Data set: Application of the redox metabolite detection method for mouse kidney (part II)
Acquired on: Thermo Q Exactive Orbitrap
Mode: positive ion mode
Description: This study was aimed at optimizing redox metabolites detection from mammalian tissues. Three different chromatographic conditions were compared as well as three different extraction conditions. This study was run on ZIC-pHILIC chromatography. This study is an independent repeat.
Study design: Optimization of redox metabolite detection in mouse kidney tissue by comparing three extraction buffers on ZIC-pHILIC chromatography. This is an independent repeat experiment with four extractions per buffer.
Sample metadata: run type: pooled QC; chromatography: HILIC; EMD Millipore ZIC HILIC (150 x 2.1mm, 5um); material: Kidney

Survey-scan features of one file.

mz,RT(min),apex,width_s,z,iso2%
123.964,5.26,4.0e4,13,-,-
137.053,5.28,2.6e5,21,-,-
181.010,5.28,2.3e5,19,-,-
119.035,5.28,1.3e5,21,-,-
137.035,5.28,1.0e5,16,-,-
146.027,5.28,9.4e4,21,-,-
159.021,5.28,5.9e4,18,-,-
362.086,5.31,3.4e5,25,-,-
137.088,5.31,1.8e5,9,-,-
235.169,5.31,1.4e5,213,-,-
364.137,5.31,7.3e4,110,-,-
226.159,5.31,6.1e4,85,-,-
252.123,5.31,5.9e4,76,-,-
193.122,5.31,5.3e4,91,-,-
447.397,5.31,4.6e4,40,-,-
405.300,5.31,4.6e4,43,-,-
298.347,5.31,4.4e4,57,-,-
403.026,5.31,4.0e4,10,-,-
136.076,5.31,3.7e4,16,-,-
213.185,5.31,3.4e4,12,-,-
311.040,5.33,1.7e5,16,-,-
374.063,5.33,1.6e5,135,-,-
160.025,5.33,1.3e5,28,-,-
296.063,5.33,1.0e5,13,-,-
144.927,5.33,9.0e4,46,-,-
367.005,5.33,6.8e4,31,-,-
129.066,5.33,6.2e4,33,-,-
403.306,5.33,5.7e4,61,-,-
280.105,5.33,5.5e4,167,-,-
217.191,5.33,5.4e4,25,-,-
214.191,5.33,5.0e4,22,-,-
244.111,5.33,4.5e4,10,-,-
445.978,5.33,3.9e4,10,-,-
851.789,5.33,3.6e4,9,-,-
200.128,5.35,1.1e5,27,-,-
476.199,5.35,7.6e4,120,-,-
148.025,5.35,5.9e4,95,-,-
163.112,5.35,4.3e4,25,-,-
220.178,5.35,4.3e4,34,-,-
422.338,5.35,4.2e4,24,-,-
234.918,5.35,4.0e4,25,-,-
177.000,5.38,1.3e5,25,-,-
228.098,5.38,7.5e4,21,-,-
178.086,5.38,6.8e4,21,-,-
177.091,5.38,6.8e4,167,-,-
112.051,5.38,5.7e4,25,-,-
340.082,5.38,5.6e4,21,-,-
335.006,5.38,5.5e4,10,-,-
251.047,5.38,4.5e4,13,-,-
294.206,5.38,3.9e4,19,-,-
189.123,5.38,3.5e4,16,-,-
121.028,5.40,1.4e5,31,-,-
196.061,5.40,1.2e5,22,-,-
415.212,5.40,6.0e4,103,-,-
234.134,5.40,3.7e4,10,-,-
194.154,5.40,3.7e4,16,-,-
371.101,5.43,6.6e4,94,-,-
118.123,5.43,4.2e4,19,-,-
247.227,5.43,3.4e4,12,-,-
353.107,5.45,2.7e5,10,-,-
173.092,5.45,1.6e5,21,-,-
144.095,5.45,5.9e4,9,-,-
115.112,5.45,5.0e4,49,-,-
111.055,5.45,4.6e4,25,-,-
145.122,5.45,4.3e4,27,-,-
256.097,5.48,9.1e4,22,-,-
177.055,5.48,4.8e4,46,-,-
396.916,5.48,3.8e4,10,-,-
360.978,5.48,3.6e4,13,-,-
931.849,5.48,3.1e4,10,-,-
410.969,5.50,5.4e4,25,-,-
468.389,5.50,3.8e4,16,-,-
401.251,5.53,3.3e5,25,1,-
635.023,5.53,5.9e4,13,-,-
239.050,5.53,5.4e4,19,-,-
244.129,5.53,4.7e4,12,-,-
132.097,5.53,4.6e4,7,-,-
473.321,5.53,4.5e4,21,-,-
165.113,5.53,4.3e4,13,-,-
222.113,5.53,4.0e4,15,-,-
131.118,5.53,3.7e4,30,-,-
293.065,5.53,3.6e4,10,-,-
142.046,5.53,3.4e4,9,-,-
195.087,5.53,3.2e4,10,-,-
521.382,5.55,5.9e4,18,-,-
493.350,5.55,5.7e4,16,-,-
400.254,5.55,3.4e4,12,-,-
330.337,5.55,3.2e4,12,-,-
212.113,5.58,2.6e5,22,-,-
261.121,5.58,1.4e5,21,-,-
411.147,5.58,1.4e5,10,-,-
316.188,5.58,5.5e4,18,-,-
145.099,5.58,4.7e4,12,-,-
111.117,5.58,4.4e4,21,-,-
449.367,5.58,4.3e4,9,-,-
273.025,5.58,3.9e4,12,-,-
400.888,5.58,3.8e4,15,-,-
127.087,5.58,3.8e4,13,-,-
286.212,5.58,3.8e4,24,-,-
226.026,5.60,3.0e5,18,-,-
233.042,5.60,9.6e4,10,-,-
242.000,5.60,8.1e4,24,-,-
281.086,5.60,7.3e4,13,-,-
159.157,5.60,4.9e4,10,-,-
248.007,5.60,3.9e4,19,-,-
321.042,5.63,2.4e5,18,-,-
259.104,5.63,2.0e5,19,-,-
298.114,5.63,1.8e5,19,-,-
320.046,5.63,8.7e4,16,-,-
144.109,5.63,7.6e4,13,-,-
226.119,5.63,7.2e4,24,-,-
176.066,5.63,6.9e4,15,-,-
421.001,5.63,4.5e4,18,-,-
166.047,5.65,8.3e4,13,-,-
250.051,5.65,7.5e4,22,-,-
244.933,5.65,3.5e4,16,-,-
316.086,5.68,1.5e5,21,-,-
344.118,5.68,9.6e4,19,-,-
158.081,5.68,7.4e4,22,-,-
229.235,5.68,6.9e4,100,-,-
620.437,5.68,5.6e4,76,-,-
327.078,5.68,5.0e4,13,-,-
235.154,5.68,4.8e4,12,-,-
351.095,5.68,4.3e4,19,-,-
127.039,5.68,4.2e4,12,-,-
138.091,5.68,3.6e4,16,-,-
485.149,5.70,7.6e4,12,-,-
82.014,5.70,4.7e4,40,-,-
109.101,5.70,4.5e4,13,-,-
424.363,5.70,3.9e4,28,-,-
162.066,5.73,1.8e5,12,-,-
200.032,5.73,1.4e5,16,-,-
233.113,5.73,1.3e5,15,-,-
85.028,5.73,1.0e5,7,-,-
186.160,5.73,5.2e4,39,-,-
217.107,5.73,5.0e4,9,-,-
277.180,5.73,4.9e4,9,-,-
258.082,5.73,4.8e4,15,-,-
219.097,5.75,1.9e5,19,-,-
427.109,5.75,1.9e5,33,-,-
177.149,5.75,1.0e5,114,-,-
332.999,5.75,8.5e4,28,-,-
254.175,5.75,5.5e4,91,-,-
573.492,5.75,5.3e4,21,-,-
312.362,5.75,5.1e4,37,-,-
319.140,5.75,4.7e4,16,-,-
195.138,5.75,4.5e4,10,-,-
163.073,5.78,3.1e5,15,-,-
232.129,5.78,1.1e5,18,-,-
362.218,5.78,6.1e4,18,-,-
137.039,5.80,2.1e5,16,-,-
252.997,5.80,1.2e5,28,-,-
389.091,5.80,1.2e5,9,-,-
246.032,5.80,9.5e4,21,-,-
576.411,5.80,9.1e4,12,-,-
474.121,5.80,8.4e4,13,-,-
142.086,5.80,6.8e4,18,-,-
313.175,5.80,5.4e4,12,-,-
212.164,5.80,4.9e4,36,-,-
759.222,5.80,4.1e4,28,-,-
202.119,5.83,2.7e5,24,-,-
144.066,5.83,2.4e5,21,-,-
205.121,5.85,2.5e5,16,-,-
137.041,5.85,2.3e5,19,-,-
85.028,5.85,2.3e5,10,-,-
204.110,5.85,2.1e5,18,-,-
372.066,5.85,1.9e5,141,-,-
162.020,5.85,1.5e5,16,-,-
102.091,5.85,1.5e5,34,-,-
203.184,5.85,1.1e5,120,-,-
123.117,5.85,8.5e4,21,-,-
550.218,5.85,7.1e4,132,-,-
183.138,5.85,6.5e4,132,-,-
184.064,5.85,6.3e4,15,-,-
170.165,5.85,5.8e4,82,-,-
141.066,5.88,2.2e5,15,-,-
447.347,5.88,1.9e5,395,-,-
193.144,5.88,1.7e5,128,-,-
112.051,5.88,9.7e4,18,-,-
205.047,5.88,8.1e4,60,-,-
617.179,5.88,7.5e4,18,-,-
139.075,5.88,5.1e4,9,-,-
418.120,5.90,1.9e5,13,-,-
173.056,5.90,1.7e5,33,-,-
196.133,5.90,1.0e5,36,-,-
270.085,5.93,3.2e5,22,-,-
193.155,5.93,2.4e5,13,-,-
401.058,5.93,1.1e5,16,-,-
246.108,5.93,1.1e5,19,-,-
90.091,5.93,1.1e5,12,-,-
98.984,5.93,1.0e5,46,-,-
198.113,5.93,8.5e4,30,-,-
417.040,5.93,7.0e4,10,-,-
174.040,5.93,5.7e4,9,-,-
395.044,5.95,1.7e5,24,-,-
342.177,5.95,1.7e5,21,-,-
400.183,5.95,1.2e5,13,-,-
267.134,5.98,2.5e5,18,-,-
85.028,5.98,1.9e5,7,-,-
321.202,5.98,1.8e5,13,-,-
